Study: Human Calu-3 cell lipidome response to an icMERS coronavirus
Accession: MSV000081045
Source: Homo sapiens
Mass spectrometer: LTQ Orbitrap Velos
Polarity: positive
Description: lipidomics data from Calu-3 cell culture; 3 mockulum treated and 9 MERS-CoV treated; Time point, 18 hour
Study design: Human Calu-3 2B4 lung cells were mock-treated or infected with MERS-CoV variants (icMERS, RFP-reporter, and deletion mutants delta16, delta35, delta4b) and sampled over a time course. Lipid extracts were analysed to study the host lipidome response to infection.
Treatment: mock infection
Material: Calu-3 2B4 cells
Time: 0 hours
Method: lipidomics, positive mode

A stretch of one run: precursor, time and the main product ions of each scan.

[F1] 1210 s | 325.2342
298.311:100 307.212:71 289.218:21 122.992:16 137.147:12 269.247:9 267.232:9 265.273:9 284.311:8 281.183:8 247.199:8 255.144:7 282.350:7 297.265:7

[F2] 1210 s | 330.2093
330.213:100 270.244:15 312.327:15 128.954:11 98.984:10 102.137:6 228.896:5 97.099:5 119.902:5

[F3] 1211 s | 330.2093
312.318:100 270.215:40 313.306:36 253.114:17 255.064:16 254.176:13 252.290:11 190.176:9 85.038:9 271.075:9 287.247:8 141.098:8 256.295:8 129.989:8

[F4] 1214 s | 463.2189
445.428:100 446.213:58 420.365:30 403.426:27 444.431:21 376.115:15 197.077:13 447.093:12 427.276:11 419.420:9 363.396:8 193.027:8 349.334:7 387.433:6

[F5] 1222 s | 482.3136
464.313:100 465.348:29 341.290:23 339.330:5 340.321:5 283.153:4 462.402:4 424.283:3 421.368:3

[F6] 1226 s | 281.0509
263.222:100 264.184:37 245.158:32 246.140:17 235.219:10 138.995:10 179.153:7 211.160:7 221.191:7 151.084:7 123.095:6 137.110:6 155.165:5 111.111:5

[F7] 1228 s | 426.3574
381.371:100 367.317:86 283.188:22 408.415:20 269.212:18 409.363:18 311.293:15 265.229:15 297.229:15 368.450:14 255.271:12 247.249:12 241.155:8 153.079:6

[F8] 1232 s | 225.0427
166.957:100 209.029:37 105.033:11 211.008:9 197.096:7 108.904:6 182.154:5 207.149:4 184.888:4 123.117:4 168.137:4 151.123:3 208.170:3

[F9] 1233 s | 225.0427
207.176:100 209.008:93 210.964:14 179.190:13 104.958:10 151.129:9 111.029:9 115.106:7 190.088:7 189.061:6 150.041:5 165.163:5 167.067:4 183.106:4

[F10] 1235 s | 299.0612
243.174:100 201.127:89 281.269:79 97.101:65 95.085:64 276.857:55 149.097:51 164.797:50 97.871:48

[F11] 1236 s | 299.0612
281.197:100 283.158:93 271.174:38 253.298:26 267.278:20 282.284:19 199.159:18 263.115:17 243.255:11 239.284:10 211.240:9 240.995:8 285.332:8 161.201:6

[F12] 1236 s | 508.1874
155.010:100 367.284:37 184.073:29 223.064:23 171.138:23 355.071:15 281.054:13 151.971:13 365.331:13 212.087:12 384.966:12 190.199:11 331.799:11 102.888:10

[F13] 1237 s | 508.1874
463.028:100 421.241:99 445.050:60 371.073:45 367.393:19 490.427:19 297.004:17 223.085:16 489.518:14 166.909:11 148.969:11 171.091:6 491.396:5 410.998:5

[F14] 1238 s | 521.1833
503.409:100 476.210:61 461.414:46 463.450:40 504.364:38 435.909:28 349.263:21 459.336:18 383.917:16 513.030:16 502.400:13 233.235:12 184.084:12 376.329:11

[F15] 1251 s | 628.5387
583.517:100 460.412:32 628.538:17 473.383:2

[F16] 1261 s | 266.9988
249.219:100 155.058:20 151.168:18 169.111:16 209.132:15 231.249:14 123.108:13 179.173:10 137.130:10 111.068:7 97.117:7 165.124:6 95.115:6 235.195:5

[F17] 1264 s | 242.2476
224.076:100 225.179:98 169.172:29 200.128:29 201.186:21 196.195:18 153.162:16 207.164:16 125.091:15 161.080:15 215.099:13 127.061:13 166.116:12 102.003:12

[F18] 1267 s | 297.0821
280.905:100 279.201:27 219.145:8 261.245:7 223.149:3 251.280:2 169.052:2 199.147:2 213.166:2 185.085:2

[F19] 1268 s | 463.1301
423.222:100 405.331:48 128.954:31 197.021:27 166.856:22 168.978:21 419.251:20 346.095:19 265.171:19 137.867:17 141.155:17 108.961:16 178.035:16 272.152:15

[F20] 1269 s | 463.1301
445.493:100 446.262:40 444.444:19 405.402:18 427.436:15 403.421:14 376.416:14 419.427:10 347.315:9 420.433:7 433.531:7 418.239:6 361.381:6 378.301:6

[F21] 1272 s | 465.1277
171.138:100 172.141:50 133.085:10 192.835:6 183.063:6 271.073:6 102.896:5

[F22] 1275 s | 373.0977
283.263:100 284.266:29 357.068:8 287.007:4 299.199:4

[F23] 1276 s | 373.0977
283.248:100 356.992:65 284.293:27 355.321:12 315.209:5 317.095:3 354.362:3 287.254:2 191.101:2 329.350:2 259.187:2 289.101:2 136.954:2

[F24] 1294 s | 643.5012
643.501:100 531.376:46 445.315:23 557.440:13 489.379:10 475.313:4 377.253:4 501.379:3 378.260:1 571.456:1

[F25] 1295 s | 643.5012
531.424:100 557.549:16 445.367:12 378.287:5 475.412:3 489.538:3 501.539:3

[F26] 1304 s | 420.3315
403.263:100 266.267:75 171.068:45

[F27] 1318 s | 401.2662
401.266:100 383.332:4 341.268:3 343.263:2 112.054:2 353.664:2 397.726:2 291.994:2 210.840:2 206.159:1 292.035:1 97.111:1 156.960:1

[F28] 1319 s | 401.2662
383.416:100 384.363:20 327.198:19 271.232:18 345.284:18 283.334:14 355.344:10 343.407:9 281.318:9 233.143:9 393.132:9 193.195:8 324.964:8 313.908:7

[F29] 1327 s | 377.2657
359.341:100 195.070:94 250.999:36 345.347:24 271.253:16 133.112:16 89.034:14 317.324:14 341.391:12 333.282:12 360.305:11 361.228:10 177.136:9 289.303:9

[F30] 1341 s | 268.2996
250.217:100 251.234:42 97.068:24 198.178:24 186.999:22 233.210:21 111.133:17 83.070:16 208.161:16 166.155:13 114.114:11 193.148:11 213.111:10 137.136:10

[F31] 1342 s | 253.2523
235.200:100 95.126:45 123.052:41 109.105:38 81.051:36 211.170:35 97.129:34 71.028:31 151.041:27 83.088:24 192.994:15 111.094:15 137.142:14 217.117:13

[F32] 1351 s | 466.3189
466.319:100 294.306:66 448.309:51 312.317:44 292.300:39 293.303:30 310.310:18 311.313:17 392.282:16 227.201:16 173.021:7 155.010:5 142.026:5 447.301:3

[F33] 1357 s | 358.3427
340.355:100 254.284:89 273.065:61 169.996:45 140.053:45 345.817:44 222.970:43 134.167:41

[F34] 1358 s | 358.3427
341.279:100 298.312:32 297.341:19 177.100:18 273.029:17 315.262:16 156.040:14 144.026:14 246.125:12 179.168:12 302.257:11 269.218:11 295.304:11 327.194:10

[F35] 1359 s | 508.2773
447.273:100 448.286:12 421.346:6 167.880:5 490.379:4 491.334:2

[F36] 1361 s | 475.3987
363.327:100 321.325:25 364.319:13 403.440:7 457.539:7 419.332:4 322.402:4 376.383:4 209.208:3 461.507:3

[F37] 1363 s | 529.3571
408.322:100 121.972:26 511.340:3

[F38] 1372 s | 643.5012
531.387:100 557.478:64 490.449:35 613.666:28 378.262:21 587.489:20 475.344:20 460.458:17 445.354:13 625.523:9 615.651:9 501.417:7 504.500:6 516.524:4

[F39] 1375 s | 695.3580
677.719:100 575.568:40 676.769:37 660.626:32 678.651:29 635.967:29 664.727:28 610.321:28 183.986:28 329.193:24 663.579:22 503.457:20 234.086:18 506.581:18

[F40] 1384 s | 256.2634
238.275:100 239.228:60 214.125:27 195.170:23 182.090:18 196.054:17 196.769:14 156.068:11 220.210:10 111.148:8 176.197:8 215.005:8 210.242:7 200.195:7

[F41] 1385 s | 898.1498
524.119:100 542.161:34 340.090:27 813.274:9 797.708:8 800.798:6 879.494:6 880.603:6 839.348:5 543.169:4 545.598:4 496.132:4 838.555:4 208.002:3

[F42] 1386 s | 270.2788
158.051:100 252.202:71 192.192:15 253.221:13 228.226:11 214.028:10 128.949:10 226.118:9 185.094:7 254.099:7 211.138:6 99.113:6 98.095:6 225.033:6

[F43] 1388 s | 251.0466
233.222:100 123.133:25 137.091:12 191.200:9 205.076:9 209.193:8 165.153:8 175.148:7 121.092:6 193.198:6 117.118:5 163.044:5 145.023:4 209.971:4

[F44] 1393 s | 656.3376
639.365:100 638.480:18 611.494:12 640.001:7 598.415:5 596.549:5 597.428:4 571.369:4 614.098:4 637.636:3 613.338:3 620.525:2 515.616:2 223.084:2

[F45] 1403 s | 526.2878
526.287:100 184.073:44 104.107:24 185.077:18 186.077:14 167.980:10 508.365:8 105.110:7 465.235:7 185.990:5 483.246:4 106.050:2 341.304:1 343.314:1

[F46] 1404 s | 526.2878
508.366:100 465.271:17 183.990:14 509.420:8 185.009:5 341.358:4 466.297:3 506.386:3 185.969:3

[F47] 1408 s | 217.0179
173.085:100 199.130:66 157.205:62 155.083:57 147.150:20 111.028:17 134.988:17 189.145:14 174.016:10 175.900:8 175.201:7 115.089:6 145.186:5 114.003:4

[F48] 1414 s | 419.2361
297.182:100 221.105:48 117.006:33 193.090:18 401.345:16 219.083:11 181.180:5 363.282:4 296.162:2

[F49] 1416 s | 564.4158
480.404:100 508.417:43 481.452:22 546.488:10 509.452:8 547.473:7 364.233:4

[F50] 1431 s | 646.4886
534.473:100 599.625:23 631.649:22 541.635:11 475.464:10 492.444:7 518.554:4 535.523:4 574.690:4 628.436:3 526.463:3 630.965:2 632.657:2

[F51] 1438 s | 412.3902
352.369:100 394.382:32 395.421:15 350.251:7 367.349:6 273.184:5 354.327:4 301.267:3 370.301:3 353.345:3 309.220:3 349.329:3 357.322:3 339.290:3

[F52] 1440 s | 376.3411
130.959:100 113.013:36 302.331:16 359.351:15 83.097:14 85.114:11 358.339:10 95.025:8 255.099:6 97.113:6 261.092:6 293.226:5 111.082:4 121.073:4

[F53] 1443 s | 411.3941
217.017:100 393.337:42 394.439:29 351.356:16 352.366:13 369.370:11 375.379:10 267.211:8 99.087:7 326.162:7 289.198:6 293.293:6 333.198:5 327.325:5

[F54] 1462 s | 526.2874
465.234:100 526.287:71 167.980:24 184.073:5 483.245:4 185.990:2 104.107:2

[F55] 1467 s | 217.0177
173.035:100 157.127:89 199.133:76 155.106:62 174.989:17 101.013:8 158.033:8 111.113:8 143.015:7 130.134:6 115.111:5 176.035:5 161.153:4 159.198:4

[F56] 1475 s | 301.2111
283.245:100 245.172:50 259.251:32 227.176:25 284.355:22 217.059:17 203.152:16 243.240:15 175.102:13 273.204:13 191.079:13 177.091:12 189.031:11 123.133:9

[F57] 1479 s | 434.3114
416.370:100 417.392:69 376.335:66 235.140:65 236.179:52 322.980:37 360.242:21 322.093:18 399.148:16 132.074:14 179.055:13 131.140:13 374.252:13 137.004:13

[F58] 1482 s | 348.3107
330.298:100 331.375:86 151.099:52 340.299:43 230.217:26 312.344:22 313.350:21 199.098:21 133.070:20 290.325:16 234.065:15 319.195:14 305.078:12 225.244:12

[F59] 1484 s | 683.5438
429.086:100 647.586:46 665.612:35 625.515:33 301.199:28 427.224:23 624.454:19 540.514:19 666.531:19 609.527:15 623.474:14 355.155:12 598.503:11 667.578:10

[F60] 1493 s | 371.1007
195.036:100 285.009:79 266.999:40 116.968:39 355.070:15 281.050:12 299.061:8 149.044:6 268.950:5 184.856:4 268.976:3 315.158:3 118.983:3 106.086:3

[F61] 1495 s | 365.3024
347.357:100 307.315:19 97.040:17 305.334:15 309.180:12 123.084:11 253.302:10 329.317:10 263.245:9 281.260:8 319.387:8 249.211:8 165.185:7 203.156:7

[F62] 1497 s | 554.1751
537.491:100 536.443:48 369.441:11 371.155:7 519.368:7 493.301:6 496.486:5 535.587:5 469.233:5 480.161:4 492.226:4 436.294:3 367.299:3 518.597:3

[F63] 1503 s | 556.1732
538.450:100 539.509:49 498.242:7 520.700:7 493.525:7 373.148:7 471.147:7 469.494:6 546.942:6 496.347:6 383.409:5 511.539:4 371.269:4 513.229:4

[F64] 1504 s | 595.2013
577.533:100 535.416:75 510.321:55 559.526:52 521.405:51 576.747:41 505.542:34 475.394:27 483.131:23 507.295:22 532.526:22 537.037:22 489.946:21 436.282:21

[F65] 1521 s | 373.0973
357.021:100 355.295:26 326.345:4 268.271:4 283.287:3

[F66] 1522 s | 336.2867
318.237:100 319.260:41 280.247:18 95.112:16 232.140:13 234.023:13 279.248:12 306.251:11 258.212:10 164.905:9 273.134:9 127.053:7 269.236:7 186.227:7

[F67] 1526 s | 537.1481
520.307:100 504.182:100 518.696:43 452.290:38 282.145:24 477.391:22 463.472:15 281.110:13 405.458:13 459.454:10 343.406:10 415.239:8 495.454:8 365.356:7

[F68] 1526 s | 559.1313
559.130:100 164.921:2 364.141:2 128.953:1 201.908:1 405.162:1 520.263:1 131.144:1

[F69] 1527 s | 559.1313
541.472:100 499.565:43 474.384:42 416.387:37 411.442:31 446.420:28 550.553:25 498.741:25 365.372:23 542.383:21 501.508:19 540.497:18 523.356:15 386.413:14

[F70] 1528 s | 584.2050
373.154:100 371.217:46 567.539:42 372.106:35 521.109:25 566.493:24 499.498:15 526.370:14 538.878:13 540.225:12 447.239:12 565.714:9 549.470:8 524.522:7

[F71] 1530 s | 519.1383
459.484:100 501.516:95 503.025:72 281.054:53 511.016:28 500.542:27 455.350:20 434.073:19 461.445:18 400.494:18 445.430:17 473.558:15 463.312:15 484.484:13

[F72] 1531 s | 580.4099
496.397:100 524.431:24 497.474:15 562.461:11 525.388:4 478.499:3 395.356:3 440.429:2 495.448:2 563.399:2

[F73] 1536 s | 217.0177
173.071:100 157.043:77 199.119:68 155.081:66 175.081:41 115.013:21 111.088:19 109.109:18 185.194:14 129.946:14 161.130:14 200.095:11 202.879:10 149.080:9

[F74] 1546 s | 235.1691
217.141:100 179.144:60 193.101:59 105.136:27 95.044:26 189.231:23 175.148:22 199.179:18 165.104:18 137.106:14 218.278:14 207.132:12 113.057:11 151.196:10

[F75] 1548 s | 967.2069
882.692:100 949.788:68 881.700:52 847.639:41 646.530:41 908.908:37 855.881:36 907.844:34 790.796:33 906.494:31 685.319:30 663.162:30 776.556:30 624.030:30

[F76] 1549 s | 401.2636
327.277:100 383.342:41 136.939:27 384.300:9 365.335:7 341.345:5 328.403:5 342.353:4 355.297:4 345.377:4 189.227:3 163.160:3 373.392:3 199.137:3

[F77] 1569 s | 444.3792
426.355:100 427.337:55 177.007:42 428.227:22 384.290:20 400.476:19 359.089:19 351.313:13 319.199:13 323.328:12 386.327:12 365.388:11 363.131:10 295.221:10

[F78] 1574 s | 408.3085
250.158:100 221.147:76 362.354:60 266.149:58 249.096:25 363.311:22 390.368:21 220.141:19 222.156:19 406.432:16 391.411:11 248.248:6 294.249:6 327.269:4

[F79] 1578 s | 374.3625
356.397:100 326.366:76 357.319:38 122.019:10 338.343:10 312.335:3 306.381:3 337.408:3

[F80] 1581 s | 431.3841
98.984:100 431.388:63 312.298:50 208.953:42 210.951:23 311.295:18 343.017:7 117.070:6 123.081:5 95.085:4 92.862:4 122.932:3 96.941:3 94.061:3

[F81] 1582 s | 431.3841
244.143:100 173.054:32 321.001:26 312.340:21 228.128:18 209.068:17 318.889:14 163.081:12 226.201:10 413.322:10 198.181:8 149.039:8 191.124:6 131.030:6

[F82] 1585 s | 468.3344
296.322:100 294.316:54 314.333:42 295.319:40 450.325:31 468.335:30 312.326:19 394.299:15 313.329:13 393.296:5 449.323:2

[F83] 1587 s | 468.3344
450.371:100 314.357:20 449.410:13 312.327:8 425.336:7 313.328:7 448.458:4 451.345:3 296.328:2

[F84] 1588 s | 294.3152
266.244:100 192.224:87 252.235:83 238.299:49 239.217:48 234.118:45 225.246:44 221.271:41 253.290:40 123.000:35 166.169:28 159.195:28 149.181:22 237.207:22

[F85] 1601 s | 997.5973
510.292:100 449.240:45 167.980:15 997.597:8

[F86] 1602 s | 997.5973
936.688:100 510.449:27 449.375:13 532.358:5 875.667:4

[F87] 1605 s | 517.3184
323.102:100 499.443:91 457.300:65 321.165:60 461.390:37 377.386:25 459.195:20 117.056:19 385.285:19 443.378:17 187.126:16 481.456:16 472.992:15 391.361:15

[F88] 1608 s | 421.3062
376.309:100 403.423:80 385.376:10 361.427:10 404.291:8 193.175:7 151.119:6 299.234:6 365.415:4 375.370:4 363.242:4 235.118:4 295.268:3 321.343:3

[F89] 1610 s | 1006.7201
277.312:100 295.334:99 645.595:98 291.198:91 641.593:87 369.305:67 351.343:58 515.473:54 659.656:52 259.207:48 549.539:48 990.018:47 535.487:44 627.681:41

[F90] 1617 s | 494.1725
476.434:100 475.397:97 339.359:27 340.324:12 477.424:10 409.100:7 267.180:4 448.454:4 433.375:3 436.446:3 473.934:3 447.547:3 434.349:3 431.411:3

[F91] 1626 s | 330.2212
312.326:100 128.953:12 282.314:10 294.314:9 109.101:8 270.242:8 192.879:5 138.826:5 130.880:5 181.887:5 148.098:5 90.025:5 154.977:5 203.068:5
